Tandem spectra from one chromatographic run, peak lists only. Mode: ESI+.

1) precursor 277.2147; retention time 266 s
Intense [above 20% of base peak]: 277.212
Moderate [5-20%]: 95.085 95.073 259.170 259.201 203.150 233.128 232.174 155.104 258.148 206.101 259.092 275.110 163.158 275.189 107.085 189.140 224.193 221.141 243.046 261.115 91.055 135.120 162.114 175.130 209.151 180.090 208.139

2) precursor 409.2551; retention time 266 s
Intense [above 20% of base peak]: 409.255
Moderate [5-20%]: 407.244 407.197 237.157 407.143 270.164 209.157 393.224
Faint [below 5%]: 407.319 290.213 195.097 393.299 277.219 196.205 226.193 373.228 243.198 179.116 392.232 252.098 123.110 95.087 121.095 147.121 392.293 111.019 187.084 251.088

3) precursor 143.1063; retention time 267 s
Intense [above 20% of base peak]: 125.088 96.084
Moderate [5-20%]: 113.946

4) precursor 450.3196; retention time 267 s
Intense [above 20% of base peak]: 450.315 164.106 290.209 448.309
Moderate [5-20%]: 336.221 264.194 311.223 448.220 432.311 291.204 337.220 164.072 430.286 290.155 293.206 432.278 336.180 121.064 291.179 173.135 278.214 307.208 276.206 139.050 431.257 261.146 272.195 117.069

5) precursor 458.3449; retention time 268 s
Intense [above 20% of base peak]: 458.346 440.335 172.127
Moderate [5-20%]: 268.228 326.231 441.336 173.117 456.227 456.326 130.120 139.111 293.211 269.224 456.274 233.072 342.253 268.162 254.210
Faint [below 5%]: 286.219 165.124 155.110 344.243 250.224 425.248 174.122 353.218 442.349 175.111

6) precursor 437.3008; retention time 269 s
Intense [above 20% of base peak]: 435.279 435.211 189.113 293.201 420.295 369.158 418.290 278.220 139.098 326.224 219.140 185.117 401.249 107.085 323.130 419.247 269.173 275.188 172.126 339.257 419.285 233.079 300.146 203.156 348.177 173.112 241.077 263.210

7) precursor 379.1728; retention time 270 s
Intense [above 20% of base peak]: 377.189 377.138 95.085 237.086 335.190 377.096 190.115 208.086 235.131 353.221 209.114 377.298 173.116 361.140 317.189 362.201 363.201 251.148 290.186 362.237 166.107 163.117 311.159 180.131 100.027 170.188 199.110 327.237

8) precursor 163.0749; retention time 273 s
Intense [above 20% of base peak]: 163.074 105.036

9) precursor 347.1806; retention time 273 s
Intense [above 20% of base peak]: 347.179
Moderate [5-20%]: 293.207 125.097 211.125 223.133 345.173 327.194 276.203 173.120 207.152 123.083 292.233 223.093 163.075 275.191 224.091 345.150 209.106 329.236 105.069 291.194 345.280 328.212
Faint [below 5%]: 153.125 311.231 294.224 177.088 226.085

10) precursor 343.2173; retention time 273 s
Intense [above 20% of base peak]: 163.076 277.216 170.113 295.228 298.237 164.078
Moderate [5-20%]: 325.204 105.033 324.218 278.216 172.133 306.207 188.129 227.137 137.094 186.141 307.212 280.219 296.231 154.122 299.229 289.179 341.240 152.105 209.116 249.223 167.107 171.116

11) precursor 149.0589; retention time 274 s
Intense [above 20% of base peak]: 149.057
Moderate [5-20%]: 105.029 131.051

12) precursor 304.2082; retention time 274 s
Intense [above 20% of base peak]: 118.053 286.170 288.162 209.107 189.114 242.113 193.122 269.192 302.078 285.147 130.054 222.188 131.002 147.119 154.139 152.077 263.092 170.113 181.124 171.126 142.089 267.087 209.073 212.189 246.122 284.214 249.189 177.097

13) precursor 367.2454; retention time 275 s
Intense [above 20% of base peak]: 365.136 367.244 275.199 349.235
Moderate [5-20%]: 365.198 350.234 227.123 163.113 191.141 276.205 351.247 293.220 165.121 247.209
Faint [below 5%]: 107.082 151.112 177.119 173.115 93.069 187.111 277.204 281.138 289.179 159.111 257.169 189.103 119.084 349.162

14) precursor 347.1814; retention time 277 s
Intense [above 20% of base peak]: 347.181
Moderate [5-20%]: 173.117 345.127 165.052 95.081 159.100
Faint [below 5%]: 149.051 150.060 166.061 345.156 329.252 224.189 175.102 275.184 109.103 329.151 330.193 311.203 311.221 99.073 185.084 193.118 246.118 195.145 227.118 345.214 159.125 327.189

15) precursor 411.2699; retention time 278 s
Intense [above 20% of base peak]: 411.270 409.253
Moderate [5-20%]: 258.169
Faint [below 5%]: 409.301 409.192 409.322 293.197 277.203 114.067 248.143 251.132 212.160 391.333 409.138 376.218 321.227 157.104 393.238 237.117 163.117 173.094 295.224 163.069 392.240 83.049 345.245 375.280 193.155

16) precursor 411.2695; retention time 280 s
Intense [above 20% of base peak]: 411.270 409.255
Moderate [5-20%]: 409.167 272.187 177.120 279.221 391.270 258.168 137.089
Faint [below 5%]: 226.180 393.271 375.187 254.151 395.245 277.219 129.041 391.244 95.088 99.038 293.224 174.120 295.219 116.067 395.201 194.158 198.119 173.116 238.111

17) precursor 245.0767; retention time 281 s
Intense [above 20% of base peak]: 245.075
Moderate [5-20%]: 183.099 189.111 197.040 153.097 241.072 126.073 125.067 163.069 226.146 125.102 146.107 203.032 226.227 166.128 229.130
Faint [below 5%]: 95.049 236.911 100.110 146.869

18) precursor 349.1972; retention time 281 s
Intense [above 20% of base peak]: 349.198 347.175
Moderate [5-20%]: 149.058 165.056 332.254 95.089 333.214 331.201
Faint [below 5%]: 139.117 149.029 181.116 333.183 313.193 307.173 215.135 209.103 332.217 225.097 231.132 241.153 272.207 304.224 132.089 311.102 150.061 239.129 286.196 101.083

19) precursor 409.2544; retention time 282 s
Intense [above 20% of base peak]: 409.254
Moderate [5-20%]: 407.238
Faint [below 5%]: 407.310 293.215 189.110 186.186 235.157 392.275 398.226 391.144 383.180 407.131 223.139 221.192 261.098 375.199 233.151 97.043 143.108 93.076 307.157 314.214 353.276 259.083 309.180 353.252 212.156 265.225

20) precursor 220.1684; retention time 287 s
Intense [above 20% of base peak]: 105.068 125.052 188.132 193.119 122.093 106.063 201.153 177.122

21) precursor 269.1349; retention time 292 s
Intense [above 20% of base peak]: 269.132
Moderate [5-20%]: 251.204 177.124 235.193 123.117 251.176
Faint [below 5%]: 110.068 97.069 91.056 115.054 125.102 206.153 155.074 117.071 159.102 178.134 81.073 245.033 153.124 161.093 113.056 155.130 157.101 224.168 250.168 179.140 252.180 149.136

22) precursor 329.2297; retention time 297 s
Intense [above 20% of base peak]: 311.222 293.201 95.084 275.205 212.132 215.128 211.128 197.129 179.108 291.193 295.225 153.092 265.223 235.207 247.200 185.112 107.088 195.135 97.063 294.197 91.057 217.197 141.087 237.186 169.114 189.113 229.141 184.135

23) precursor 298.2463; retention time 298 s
Intense [above 20% of base peak]: 279.234 261.225
Moderate [5-20%]: 280.230 233.227 243.206 278.211 262.224 151.145 189.115 95.088 296.240 234.221 171.094 281.236 105.073 137.127 196.122 280.194 167.102 113.090 181.127 281.207 179.143 263.230 251.177 139.111 135.106 243.161

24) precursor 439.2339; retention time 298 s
Intense [above 20% of base peak]: 293.210 437.262 422.260 437.213 295.229 437.338 229.139 195.098 240.202 275.210 113.103 421.258 230.148 419.244 252.233 420.274 394.257 215.179 93.068 422.361 100.114 165.138 111.083 179.105 192.142 296.221 311.223 355.285

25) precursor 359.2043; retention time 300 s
Intense [above 20% of base peak]: 163.074 341.194 357.276 189.111 105.033
Moderate [5-20%]: 93.073 197.113 357.203 189.071 179.110 135.077 321.199 147.050 186.151 143.063 168.143 121.071 323.178 323.218 279.193 187.112 277.087 149.056 249.179 96.052 143.100 199.114 242.213

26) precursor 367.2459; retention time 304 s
Intense [above 20% of base peak]: 367.251 365.134 351.249 365.225 365.202 277.205
Moderate [5-20%]: 275.198 229.144 351.202 293.210 107.086 139.112 364.999 365.282 243.101 189.126 137.096 348.229 217.047 365.307 217.193 211.118 241.061 121.092 246.141 147.092 211.063 133.103

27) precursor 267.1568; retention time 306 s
Intense [above 20% of base peak]: 267.155
Moderate [5-20%]: 251.206 263.076
Faint [below 5%]: 187.150 220.175 251.176 160.113 247.124 248.170 165.128 187.076 248.226 140.081 249.181 184.142 131.070 213.131 259.102 173.091 191.180 137.081 252.204 249.149 79.052 109.096 200.977 238.147 141.101

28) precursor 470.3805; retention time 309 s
Intense [above 20% of base peak]: 470.382 188.129 170.120 261.107
Moderate [5-20%]: 468.321 468.269 109.097 189.123 277.220 247.173 184.068 229.141 233.080 186.144 159.100 283.115 99.041 212.167 452.305 261.184 293.212
Faint [below 5%]: 202.090 283.145 369.178 436.309 152.110 163.073 313.198

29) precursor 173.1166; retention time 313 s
Intense [above 20% of base peak]: 173.114 155.110 109.095
Moderate [5-20%]: 156.113 119.058 126.092 110.109 139.107

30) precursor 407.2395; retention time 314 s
Intense [above 20% of base peak]: 407.237
Moderate [5-20%]: 371.277 263.241 148.057 353.271 126.016 405.230 279.229 261.229 130.053 109.105 125.095 243.157 392.262 102.053 243.146 373.275 161.095 234.174 335.220 84.040 190.108
Faint [below 5%]: 111.120 245.233 269.226 215.127 391.220 115.018

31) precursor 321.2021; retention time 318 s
Intense [above 20% of base peak]: 321.202 319.184
Moderate [5-20%]: 319.231 187.034 198.177 263.095 111.083 303.226 231.064 176.096 203.097 219.098 135.076 319.265 305.187 209.157 319.308 303.194 255.198 162.092 236.160 274.225 178.101 297.113 302.209 179.111 259.153 221.201

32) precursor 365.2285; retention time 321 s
Intense [above 20% of base peak]: 365.227
Faint [below 5%]: 363.214 293.202 275.197 99.081 250.092 249.099 109.099 317.207 135.084 191.135 175.077 123.076 137.110 346.218 211.834 291.201 349.226 163.074 189.077 273.166 177.128 253.192 183.106 273.193 251.047 279.219 363.124

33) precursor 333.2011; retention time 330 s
Intense [above 20% of base peak]: 333.201 149.058
Moderate [5-20%]: 150.063
Faint [below 5%]: 331.184 279.230 105.032 315.118 297.239 317.204

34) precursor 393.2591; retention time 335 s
Intense [above 20% of base peak]: 393.260 391.242
Moderate [5-20%]: 235.211 375.267 304.241
Faint [below 5%]: 237.149 377.250 220.201 326.196 294.218 195.044 149.134 303.231 111.095 237.102 279.232 108.090 313.228 165.116 321.221 197.180 376.250 157.083 263.237 281.062 338.277 301.222 163.074

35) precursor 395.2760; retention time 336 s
Intense [above 20% of base peak]: 395.274
Moderate [5-20%]: 393.257
Faint [below 5%]: 206.156 393.199 221.123 149.134 293.196 393.113 379.209 207.163 187.071 181.106 291.192 378.237 260.162 376.249 224.162 189.108 93.072 107.081 393.307 189.079 314.220 238.141 97.105 295.229 317.215 187.156

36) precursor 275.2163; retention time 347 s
Intense [above 20% of base peak]: 183.174 257.207
Moderate [5-20%]: 109.101 258.210 95.052 184.181 259.213
Faint [below 5%]: 181.123 183.135 82.076 123.122 135.122 165.163 165.130 95.083 177.130 241.188 184.153 217.136 109.042 149.131 229.201 239.153 85.107 201.185 219.120 258.123 111.082

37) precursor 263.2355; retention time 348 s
Intense [above 20% of base peak]: 263.233 245.224
Moderate [5-20%]: 95.087 109.102 107.084 179.178 161.134 175.141 123.119 246.224 163.149 147.113
Faint [below 5%]: 137.131 155.140 177.163 217.192 97.066 81.068 121.106 189.168 176.147 164.149 151.122 83.087 111.083 119.084 123.066 135.108

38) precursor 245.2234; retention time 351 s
Intense [above 20% of base peak]: 245.222 175.148
Moderate [5-20%]: 121.091 163.146 165.028 169.127 161.111 184.134 188.151 143.097 187.123 105.068 161.136 115.104 152.111
Faint [below 5%]: 115.156 109.100 107.083

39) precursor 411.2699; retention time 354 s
Intense [above 20% of base peak]: 411.272 295.154 169.043
Moderate [5-20%]: 409.296 172.130 393.297 241.098 224.200 395.218 240.193 130.046 269.141 173.113 278.211 137.077 137.141 392.264
Faint [below 5%]: 293.191 179.178 169.016 393.263 309.154 176.143 296.147 391.274 132.105 175.080 197.077

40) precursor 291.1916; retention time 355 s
Intense [above 20% of base peak]: 291.191
Moderate [5-20%]: 247.206 275.199 151.114 247.163
Faint [below 5%]: 91.059 161.096 178.127 114.092 177.096 177.129 161.074 123.073 141.130 255.248 133.098 97.098 175.103 187.103 194.125 279.212 242.257 121.102 109.104 157.101 95.043 120.091 233.157

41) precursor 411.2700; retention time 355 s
Intense [above 20% of base peak]: 411.270 169.049
Moderate [5-20%]: 281.133 409.293 393.260 255.123 295.149 148.066 170.053 391.278 130.049 241.106
Faint [below 5%]: 188.028 177.126 224.197 156.029 282.117 240.178 293.213 251.186 175.105 169.019 135.107 164.144 225.205 282.143 171.089 197.082

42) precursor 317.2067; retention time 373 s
Intense [above 20% of base peak]: 317.206 149.060
Moderate [5-20%]: 150.061
Faint [below 5%]: 105.034 264.236 245.220 167.142 109.106 263.230 165.127 97.098 207.179 211.169 190.162 280.232 149.019 155.083 113.060 98.094 125.135 161.129 315.188 235.173 111.115 301.218 277.132 298.276 193.139

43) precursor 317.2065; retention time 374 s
Intense [above 20% of base peak]: 317.205 149.059
Moderate [5-20%]: 150.061 245.227 105.036 173.119
Faint [below 5%]: 280.235 149.031 263.237 150.037 111.120 147.113 109.061 186.072 246.231 282.255 95.083 166.138 185.128 125.128 161.132 201.145 148.989 233.231 171.139 244.098 197.148 277.199

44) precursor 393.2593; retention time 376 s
Intense [above 20% of base peak]: 393.259
Moderate [5-20%]: 391.252 356.281 377.267
Faint [below 5%]: 350.298 195.081 355.265 265.184 142.168 378.304 264.206 250.186 359.260 374.309 375.271 95.076 180.184 208.212 242.219 193.135 277.206 285.190 377.226 109.099 167.041 231.152 264.238 241.219

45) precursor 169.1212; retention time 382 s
Intense [above 20% of base peak]: 169.120
Moderate [5-20%]: 109.097 97.096 95.087
Faint [below 5%]: 143.105 123.153 81.073 85.066 152.103 135.095 82.117

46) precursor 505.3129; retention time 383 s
Intense [above 20% of base peak]: 505.313
Moderate [5-20%]: 211.095 317.203 503.331 279.226 319.226 211.131
Faint [below 5%]: 487.333 213.148 489.360 338.266 263.239 485.347 335.225 405.211 503.274 222.159 351.247 502.370 320.223 467.299 177.113 277.218 215.133 247.128 245.137 275.115 127.087

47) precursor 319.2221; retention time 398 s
Intense [above 20% of base peak]: 319.222
Faint [below 5%]: 300.259 151.096 317.209 263.238

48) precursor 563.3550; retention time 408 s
Intense [above 20% of base peak]: 563.354
Moderate [5-20%]: 561.334 319.227
Faint [below 5%]: 261.111 325.192 561.500 227.127 375.250 545.365 283.157 109.102 321.239 265.153 267.105 283.113 157.105 560.407 211.099 354.277 375.302 295.192 294.209 296.224 395.283 207.103 337.275 295.212 209.112

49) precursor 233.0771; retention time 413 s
Intense [above 20% of base peak]: 233.080
Moderate [5-20%]: 179.156

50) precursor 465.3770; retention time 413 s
Intense [above 20% of base peak]: 283.174 177.111 463.307 277.210 271.252 133.089 89.062 183.205 155.108
Moderate [5-20%]: 463.230 450.356 285.183 284.178 189.111 295.205 450.322 293.206 463.196 195.130 291.193 292.227 173.120 213.146 95.086 276.222 445.327 332.202 337.153

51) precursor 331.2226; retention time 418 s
Intense [above 20% of base peak]: 331.220
Moderate [5-20%]: 149.061
Faint [below 5%]: 313.266 263.240 295.255 151.096 241.163 95.078 135.097 226.079 105.038 315.107 181.161 173.094 287.251 168.106 294.272 294.172 141.162 149.011 295.223 213.153 313.211 195.175 171.102 181.123 316.067 284.226

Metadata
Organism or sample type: Homo sapiens
Instrument: maXis
Preparation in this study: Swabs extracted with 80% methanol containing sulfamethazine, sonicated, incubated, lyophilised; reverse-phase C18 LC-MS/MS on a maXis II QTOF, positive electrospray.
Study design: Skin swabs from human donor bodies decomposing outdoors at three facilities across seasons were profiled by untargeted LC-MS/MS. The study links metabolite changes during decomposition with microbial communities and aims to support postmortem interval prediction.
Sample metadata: material: skin swab; extract: 80% methanol; clinical group: deceased; treatment: decomposition of donor body outdoors; method: reverse phase C18, positive ESI, maXis II
Dataset: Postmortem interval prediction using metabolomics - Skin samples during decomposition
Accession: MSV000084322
